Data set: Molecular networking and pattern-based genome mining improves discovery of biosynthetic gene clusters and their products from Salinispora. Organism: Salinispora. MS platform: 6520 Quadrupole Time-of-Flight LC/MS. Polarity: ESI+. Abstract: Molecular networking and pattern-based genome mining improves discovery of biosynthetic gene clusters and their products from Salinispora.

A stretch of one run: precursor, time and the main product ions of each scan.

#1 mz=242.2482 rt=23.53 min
mz: 115.9653; 125.0412; 242.2492; 174.1250; 127.8602; 125.1098; 128.0893; 187.1390; 204.8061; 187.1741; 142.1080; 113.9581; 230.1516; 106.0456
Int.: 100; 32; 20; 18; 12; 10; 9; 8; 6; 6; 5; 4; 4; 4

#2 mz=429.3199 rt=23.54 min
mz: 409.3294; 109.0492; 127.9916; 190.1056; 166.0856; 287.0913; 295.1892; 299.7885; 112.9912; 182.1153; 209.0133; 207.0988; 165.0927; 295.2489; 299.1304; 241.0139; 287.2200; 198.8248
Int.: 100; 87; 77; 76; 65; 63; 61; 32; 30; 27; 25; 21; 18; 9; 8; 7; 7; 7

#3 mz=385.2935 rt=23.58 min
mz: 385.2926; 121.0988; 165.0896; 117.0203; 371.8879; 118.1062; 268.7121; 141.9948; 116.1430; 106.0636; 150.0556; 239.7773; 230.2142; 203.9497; 101.0478; 180.8741; 346.2542; 202.1359
Int.: 100; 12; 8; 3; 3; 2; 2; 2; 2; 2; 2; 2; 2; 2; 2; 2; 2; 2

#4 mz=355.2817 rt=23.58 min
mz: 177.0904; 207.1196; 120.0874; 181.1169; 229.9859; 136.1180; 283.1454; 279.9953; 179.9001; 157.0882; 190.2252; 347.0481; 130.0807; 120.1602; 121.1302; 312.8900
Int.: 100; 63; 16; 16; 15; 6; 6; 6; 5; 4; 4; 4; 4; 4; 4; 4

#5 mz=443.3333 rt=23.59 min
mz: 443.3284; 150.9674; 293.9742; 181.1165; 177.0834; 149.0702; 126.0656; 163.0743; 218.1234; 105.0671; 177.1053; 379.3885; 149.1697; 165.0507; 418.1303; 173.1037; 327.2714; 189.9774
Int.: 100; 34; 27; 26; 23; 21; 20; 17; 14; 12; 10; 9; 7; 6; 6; 5; 3; 3

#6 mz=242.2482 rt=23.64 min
mz: 117.9594; 120.0758; 192.8306; 162.7974; 156.1545; 176.0966; 171.1946; 168.2202; 189.0894; 120.9106; 222.2034
Int.: 100; 34; 27; 17; 13; 11; 10; 9; 8; 7; 7

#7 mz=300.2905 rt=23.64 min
mz: 214.0746; 284.2618; 255.1068; 283.2665; 216.1413; 283.3102; 255.1850; 144.8949
Int.: 100; 82; 44; 40; 29; 14; 11; 8

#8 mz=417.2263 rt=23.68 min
mz: 149.0243; 374.1897; 165.0714; 331.1935; 313.1790; 111.0755; 135.0781; 373.1940; 332.2032; 157.1067; 417.2278; 129.0700; 334.7096; 164.7984; 314.1836; 307.0603; 225.7959; 139.0051
Int.: 100; 84; 80; 43; 38; 36; 35; 33; 31; 25; 22; 18; 11; 10; 10; 7; 7; 7

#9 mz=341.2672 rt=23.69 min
mz: 165.0883; 183.0649; 163.9567; 285.7288; 260.2854; 324.8568; 328.1888; 281.2784; 316.7317; 126.1231; 243.2811
Int.: 100; 25; 12; 8; 8; 8; 7; 7; 7; 6; 6

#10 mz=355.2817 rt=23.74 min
mz: 126.0574; 177.0831; 303.9110; 193.1295; 240.8798; 236.9104; 151.1510; 254.8031; 320.3082; 347.7399
Int.: 100; 55; 13; 11; 10; 9; 9; 9; 9; 9

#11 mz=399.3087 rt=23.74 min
mz: 126.0197; 153.0843; 229.1029; 306.1414; 119.0879; 330.0749; 140.8868; 171.1204; 229.2442; 119.1532; 371.2441; 125.8840; 153.1613; 306.8887; 300.0773; 354.6573; 348.7178
Int.: 100; 75; 60; 35; 35; 29; 17; 11; 6; 5; 4; 3; 3; 3; 3; 3; 3

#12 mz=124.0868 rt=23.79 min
mz: 124.0893; 118.6324; 109.6940; 118.3128; 108.1405
Int.: 100; 21; 19; 18; 17

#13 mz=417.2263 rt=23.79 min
mz: 233.0875; 331.1739; 163.0663; 157.0915; 332.1850; 195.0992; 149.0266; 346.0828; 102.0139; 152.9867; 112.9922; 383.1226; 332.2381; 238.7485; 265.9156; 402.1967; 248.2098; 363.7375
Int.: 100; 89; 87; 55; 43; 38; 35; 30; 29; 27; 22; 19; 16; 9; 8; 7; 7; 7

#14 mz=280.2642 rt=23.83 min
mz: 139.0459; 242.2265; 206.9740; 145.0990; 264.2319; 175.1378; 147.1191; 109.1092; 105.0696; 175.1673; 111.1068; 206.0221; 260.9994; 155.9003; 114.0733; 179.0244; 243.0556
Int.: 100; 91; 90; 69; 58; 52; 50; 28; 26; 15; 12; 11; 10; 10; 10; 10; 9

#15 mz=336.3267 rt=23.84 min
mz: 135.1152; 114.0912; 111.0780; 107.0853; 246.2305; 131.0603; 109.0996; 303.3040; 277.1606; 111.1135; 135.1522; 107.1176; 131.1320; 122.0628; 277.2271; 109.1338; 111.1524; 136.0641
Int.: 100; 79; 73; 70; 46; 39; 34; 32; 24; 20; 12; 11; 7; 6; 6; 5; 5; 5

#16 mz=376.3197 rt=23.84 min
mz: 376.3167; 302.1898; 335.1632; 338.9583; 311.8314; 140.8135; 344.7846; 348.6960; 352.1246; 145.9295; 261.0738; 335.3738; 105.9332; 311.8839; 313.9442; 199.1172; 240.1430; 185.7775
Int.: 100; 30; 15; 12; 5; 5; 4; 4; 4; 4; 4; 4; 4; 3; 3; 3; 3; 3

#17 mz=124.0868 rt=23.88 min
mz: 113.5207; 105.2473
Int.: 100; 93

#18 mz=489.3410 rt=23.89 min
mz: 177.0868; 331.9434; 178.0850; 254.1387; 343.2063; 135.0637; 121.0496; 367.2427; 347.1738; 332.1023; 253.1416; 206.0315; 194.1166; 179.1041; 207.0940; 307.1289; 373.2322; 413.2873
Int.: 100; 31; 17; 11; 10; 9; 9; 8; 8; 7; 7; 6; 6; 6; 5; 5; 5; 5

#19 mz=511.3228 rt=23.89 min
mz: 143.0729; 511.3218; 359.2148; 187.0670; 177.0858; 409.2161; 128.0674; 494.2322; 467.2665; 496.4619; 135.0611; 261.1389; 382.1072; 179.9299; 359.2813; 479.7075; 469.4837; 456.1786
Int.: 100; 85; 71; 60; 36; 33; 33; 27; 20; 19; 19; 14; 13; 7; 7; 6; 6; 6

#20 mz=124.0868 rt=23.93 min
mz: 113.5882; 106.1051
Int.: 100; 82

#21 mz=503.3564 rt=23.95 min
mz: 177.0882; 193.1192; 163.0713; 178.0868; 295.1867; 194.1200; 207.0954; 121.0505; 136.0611; 148.0585; 179.1056; 123.0692; 296.1872; 312.1895; 281.1704; 138.9796; 399.2818; 164.0701
Int.: 100; 27; 21; 14; 13; 8; 5; 5; 4; 4; 3; 3; 3; 2; 2; 2; 2; 2

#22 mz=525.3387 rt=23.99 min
mz: 421.2501; 422.2548; 163.0751; 309.1410; 464.3103; 463.2980; 421.9741; 274.1406; 303.1507; 251.1581; 203.1043; 150.0706; 423.2667; 356.3788; 193.1156; 331.2375; 454.2574; 377.2302
Int.: 100; 47; 14; 12; 11; 11; 11; 11; 10; 8; 8; 8; 8; 7; 7; 6; 6; 5

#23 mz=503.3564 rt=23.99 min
mz: 177.0879; 193.1177; 163.0690; 207.0983; 178.0872; 295.1855; 209.1098; 311.1862; 123.0647; 253.1432; 296.1934; 179.0949; 325.1945; 281.1772; 164.0760; 503.3510; 165.0857; 297.9199
Int.: 100; 21; 18; 18; 12; 10; 9; 8; 7; 6; 6; 6; 6; 4; 4; 3; 3; 3

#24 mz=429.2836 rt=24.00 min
mz: 177.0872; 193.1173; 253.1383; 395.1646; 148.1089; 107.0347; 163.0632; 108.0547; 177.1207; 294.1835; 245.0911; 178.0950; 217.0898; 177.1604; 253.1888; 105.9510; 275.2936; 268.2592
Int.: 100; 70; 55; 48; 36; 36; 29; 24; 22; 19; 18; 16; 16; 13; 10; 7; 7; 6

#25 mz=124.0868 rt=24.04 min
mz: 106.4247; 110.3585
Int.: 100; 87

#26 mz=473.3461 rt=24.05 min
mz: 177.0875; 179.1026; 163.0706; 369.2677; 281.1743; 164.0709; 193.1172; 147.0828; 234.1279; 178.0932; 406.2768; 171.9931; 189.0752; 123.0616; 153.8604; 178.1377; 418.0847; 241.0972
Int.: 100; 69; 60; 34; 31; 29; 25; 18; 15; 15; 14; 12; 12; 9; 8; 8; 8; 7

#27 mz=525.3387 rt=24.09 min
mz: 464.3018; 463.2957; 421.2646; 274.1183; 177.0835; 179.1053; 509.3839; 377.2321; 452.2729; 329.1812; 471.3202; 335.1798; 163.0673; 242.0425; 463.4071; 256.2299; 422.2627; 295.1906
Int.: 100; 61; 45; 26; 25; 24; 22; 20; 20; 19; 19; 19; 17; 17; 16; 14; 12; 11

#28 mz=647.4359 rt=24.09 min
mz: 647.4380; 120.9635; 209.1077; 104.9951; 172.0293; 247.1973; 615.4005; 419.2247; 495.3516; 207.0993; 346.3260; 561.0972; 470.0933; 612.3123; 563.6866; 172.1831; 398.7875; 167.9924
Int.: 100; 16; 12; 9; 6; 6; 4; 4; 4; 3; 2; 2; 1; 1; 1; 1; 1; 1

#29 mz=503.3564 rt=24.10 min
mz: 177.0864; 163.0742; 193.1200; 178.0859; 179.1035; 251.1576; 253.1378; 295.1845; 149.0692; 123.0643; 296.1927; 388.1989; 152.0873; 337.2369; 327.2163; 194.1215; 358.2319; 164.0704
Int.: 100; 44; 15; 13; 11; 8; 8; 6; 6; 6; 6; 4; 4; 4; 4; 3; 3; 3

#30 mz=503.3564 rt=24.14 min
mz: 177.0875; 193.1172; 163.0715; 178.0901; 295.1894; 207.0944; 179.1058; 358.2370; 164.0777; 239.1217; 296.1925; 149.0683; 150.0760; 337.2410; 194.1261; 357.2243; 223.1311; 123.0682
Int.: 100; 22; 20; 17; 9; 6; 4; 3; 3; 3; 2; 2; 2; 2; 2; 2; 2; 2

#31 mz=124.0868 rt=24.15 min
mz: 113.7906; 111.1953; 106.1051
Int.: 100; 85; 58

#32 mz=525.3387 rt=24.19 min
mz: 463.3008; 464.3005; 403.8021; 233.0677; 497.3258; 399.1816; 209.1080; 146.0945; 423.2666; 465.3217; 177.0988; 525.3452; 339.1535; 165.0871; 403.9856; 466.3083; 464.7853; 403.9294
Int.: 100; 45; 45; 13; 11; 10; 10; 8; 8; 7; 7; 6; 6; 6; 6; 6; 6; 6

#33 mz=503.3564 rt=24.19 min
mz: 177.0890; 163.0714; 318.2377; 239.1202; 179.0955; 193.1196; 194.1234; 135.0595; 150.0775; 178.0867; 180.0967; 295.1798; 164.0828; 337.2343; 427.3072; 281.1710; 379.1755; 431.2052
Int.: 100; 44; 16; 13; 11; 11; 9; 6; 6; 5; 5; 5; 3; 3; 3; 3; 3; 3

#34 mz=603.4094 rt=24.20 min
mz: 603.4147; 273.1360; 389.2584; 139.1280; 295.1871; 173.0997; 151.0723; 506.3393; 330.1317; 580.4962; 375.1852; 378.4129; 389.1749; 453.0110; 254.7850; 600.2434; 124.1013; 411.7828
Int.: 100; 21; 12; 10; 8; 8; 7; 5; 5; 5; 4; 3; 3; 3; 3; 2; 2; 2

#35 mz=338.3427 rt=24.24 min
mz: 121.0993; 135.1091; 137.1311; 123.1159; 100.1114; 111.1090; 149.1321; 240.2366; 195.1763; 323.3105; 195.2066; 207.0690; 183.0880; 100.9147; 103.0196; 139.1217; 188.0061; 125.1549
Int.: 100; 72; 62; 55; 31; 23; 22; 16; 11; 8; 7; 6; 5; 5; 5; 5; 5; 5

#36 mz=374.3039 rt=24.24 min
mz: 163.0667; 181.0893; 335.8268; 355.0479; 167.9925; 332.7635; 211.9199; 120.1046; 282.2450; 365.8600; 127.0756; 226.0128
Int.: 100; 35; 17; 8; 7; 6; 6; 6; 6; 5; 5; 5

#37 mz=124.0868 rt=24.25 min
mz: 120.0573; 104.0626; 108.5930
Int.: 100; 90; 90

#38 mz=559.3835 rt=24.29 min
mz: 559.3857; 177.0872; 163.0620; 178.0846; 415.2628; 166.0999; 193.1216; 337.2363; 405.7049; 458.2591; 179.1033; 249.1036; 177.2072; 265.1486; 346.1749; 105.0295; 332.1792; 281.1612
Int.: 100; 45; 16; 15; 9; 7; 7; 6; 3; 3; 3; 3; 3; 3; 3; 3; 3; 3

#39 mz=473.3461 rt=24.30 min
mz: 163.0719; 179.1040; 209.1130; 177.0876; 123.0696; 178.0874; 329.2115; 191.1008; 283.1616; 166.1075; 135.0628; 196.0948; 165.0934; 246.1032; 230.0834; 323.2222; 163.1908; 109.0483
Int.: 100; 58; 43; 38; 10; 10; 9; 8; 6; 5; 5; 5; 5; 4; 4; 3; 3; 3

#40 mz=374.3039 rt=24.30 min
mz: 374.3014; 133.0645; 100.1088; 148.0646; 370.7116; 113.9881; 331.6719; 144.1269; 319.0988; 195.1313; 248.9453; 133.1146; 367.7407; 194.0388; 229.1135
Int.: 100; 8; 8; 6; 2; 2; 1; 1; 1; 1; 1; 1; 1; 1; 1

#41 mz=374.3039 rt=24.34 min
mz: 374.2991; 257.1935; 147.0957; 156.9813; 136.8978; 134.0953; 205.2276; 173.8651; 147.1320; 241.0854; 194.8927; 319.8858; 223.0009; 147.9749; 370.3903; 367.0398; 296.2292; 269.7703
Int.: 100; 15; 13; 12; 4; 4; 3; 2; 2; 2; 2; 2; 1; 1; 1; 1; 1; 1

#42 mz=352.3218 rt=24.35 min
mz: 177.1668; 173.1284; 109.1030; 149.1312; 107.0806; 165.0886; 202.1657; 137.1336; 123.1122; 334.2940; 177.1249; 209.1806; 121.0978; 177.0914; 165.1615; 145.1066; 224.0531; 280.2355
Int.: 100; 96; 85; 83; 64; 53; 45; 39; 36; 35; 28; 25; 25; 24; 21; 18; 18; 18

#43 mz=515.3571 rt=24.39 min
mz: 515.3566; 177.0824; 193.1116; 101.0634; 146.0943; 218.0516; 288.2580; 253.1423; 271.1649; 371.2444; 158.0535; 176.0860; 175.0290; 189.0551; 209.1043; 244.7473; 367.2492; 211.1337
Int.: 100; 16; 10; 9; 7; 6; 5; 5; 5; 5; 5; 5; 4; 4; 3; 2; 2; 2

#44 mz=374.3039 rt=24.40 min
mz: 149.0213; 121.1081; 165.7986; 317.1729; 340.9757; 358.8340; 320.3494; 324.6826; 165.0848; 157.0194; 159.8535; 254.2430
Int.: 100; 54; 23; 13; 11; 11; 10; 10; 8; 8; 8; 8

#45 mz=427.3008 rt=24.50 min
mz: 427.3052; 177.0881; 210.1056; 327.2178; 389.2090; 168.1010; 163.0671; 247.1170; 163.0946; 315.1069; 149.0688; 181.1240; 181.0561; 215.0928; 414.0763; 176.2189; 424.2151; 190.1163
Int.: 100; 51; 12; 12; 10; 8; 8; 7; 5; 4; 3; 3; 3; 2; 2; 2; 2; 1

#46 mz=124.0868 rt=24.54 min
mz: 111.0977
Int.: 100

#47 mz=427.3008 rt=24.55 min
mz: 177.0881; 175.0788; 279.1582; 152.0262; 165.0799; 191.0600; 396.2781; 167.1073; 182.2025; 409.2398; 176.1452; 317.2443; 175.1202; 193.1175; 197.1637; 119.8383; 165.1032; 106.0711
Int.: 100; 45; 41; 23; 11; 10; 9; 7; 7; 6; 6; 5; 5; 5; 5; 4; 4; 4

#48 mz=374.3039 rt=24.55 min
mz: 374.3069; 306.1105; 360.6921; 123.0647; 194.1219; 124.0624; 114.9803; 357.2870; 311.7807; 117.8935; 338.2802; 296.1152; 166.8673; 277.0737; 296.1599; 204.1596; 328.9090; 163.1761
Int.: 100; 51; 37; 35; 23; 20; 20; 17; 8; 7; 7; 6; 6; 5; 5; 5; 5; 5

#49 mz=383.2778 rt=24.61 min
mz: 154.9872; 165.0842; 177.0854; 283.2745; 180.1815; 313.1093; 315.7281; 103.0142; 217.0222; 377.9312; 119.0970; 354.4134; 247.2853; 299.6983; 381.2072; 248.2905; 190.9072; 207.9733
Int.: 100; 68; 61; 25; 15; 12; 7; 6; 5; 5; 5; 5; 4; 4; 4; 3; 3; 3

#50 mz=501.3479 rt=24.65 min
mz: 177.0889; 193.1170; 165.0851; 163.0689; 164.0571; 237.1057; 208.1604; 137.0710; 326.2261; 281.1772; 253.1411; 254.1842; 179.0926; 237.1346; 180.1096; 295.1914; 323.2223; 207.1008
Int.: 100; 69; 59; 53; 28; 27; 26; 25; 24; 21; 20; 19; 18; 16; 14; 14; 14; 11

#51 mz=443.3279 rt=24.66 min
mz: 126.0533; 177.0874; 148.0608; 368.9422; 179.1043; 246.1344; 166.0932; 239.1318; 106.9488; 167.1129; 368.9951; 254.8861; 175.7834; 177.1696; 433.3610; 303.3096; 437.3120; 151.9450
Int.: 100; 41; 36; 32; 17; 12; 12; 12; 9; 7; 7; 4; 3; 3; 3; 2; 2; 2

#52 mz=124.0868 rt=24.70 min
mz: 124.0835; 119.8965; 101.8424; 118.5561; 106.9788; 120.1804
Int.: 100; 10; 8; 7; 7; 7

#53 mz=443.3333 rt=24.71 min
mz: 177.0901; 179.1018; 443.3329; 281.1092; 361.2104; 153.0609; 296.1950; 170.1001; 403.2533; 403.3081; 353.0310; 185.8410; 256.2763; 281.7904; 326.2720; 402.1641; 382.1297; 164.8649
Int.: 100; 96; 70; 45; 30; 28; 15; 15; 10; 7; 7; 6; 6; 5; 4; 4; 4; 4

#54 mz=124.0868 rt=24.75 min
mz: 123.9200
Int.: 100

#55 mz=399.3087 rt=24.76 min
mz: 399.3092; 127.0566; 253.1519; 223.1273; 396.6657; 127.0833; 164.9093; 151.9308; 388.4161; 152.0799; 118.0186; 254.9597; 296.6754
Int.: 100; 37; 21; 10; 8; 6; 5; 3; 3; 3; 3; 3; 3

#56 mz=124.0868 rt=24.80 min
mz: 124.0891; 101.3489; 109.4770; 110.1166; 113.6923; 117.1261
Int.: 100; 28; 17; 12; 12; 11

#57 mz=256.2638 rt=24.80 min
mz: 132.0819; 142.0749; 178.0813; 248.8453; 204.1693; 244.8449; 127.8753
Int.: 100; 73; 14; 14; 12; 12; 12

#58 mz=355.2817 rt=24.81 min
mz: 355.2863; 257.1180; 177.0877; 224.1138; 177.1272; 107.8921; 175.9361; 107.0970; 206.9696; 179.9247; 317.3549; 280.9839
Int.: 100; 58; 36; 11; 11; 9; 7; 6; 6; 5; 4; 4

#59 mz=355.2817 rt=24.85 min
mz: 121.0506; 152.0955; 177.9982; 315.1177; 164.0752; 296.3609; 316.0334; 152.1339; 318.7770; 214.1304; 218.1855; 277.2076; 284.6982; 222.1247; 266.2728; 347.3542; 177.8125; 225.9516
Int.: 100; 71; 37; 35; 31; 26; 18; 18; 13; 12; 11; 11; 11; 10; 10; 10; 10; 10

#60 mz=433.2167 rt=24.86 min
mz: 351.2855; 237.1505; 179.1060; 283.1660; 225.1169; 397.2388; 165.0774; 230.1242; 207.1063; 191.1455; 165.1154; 349.7940; 264.7995; 419.7315; 153.8104; 185.0804; 351.3899; 411.9581
Int.: 100; 56; 52; 40; 40; 32; 27; 23; 22; 13; 11; 6; 6; 5; 5; 4; 4; 4
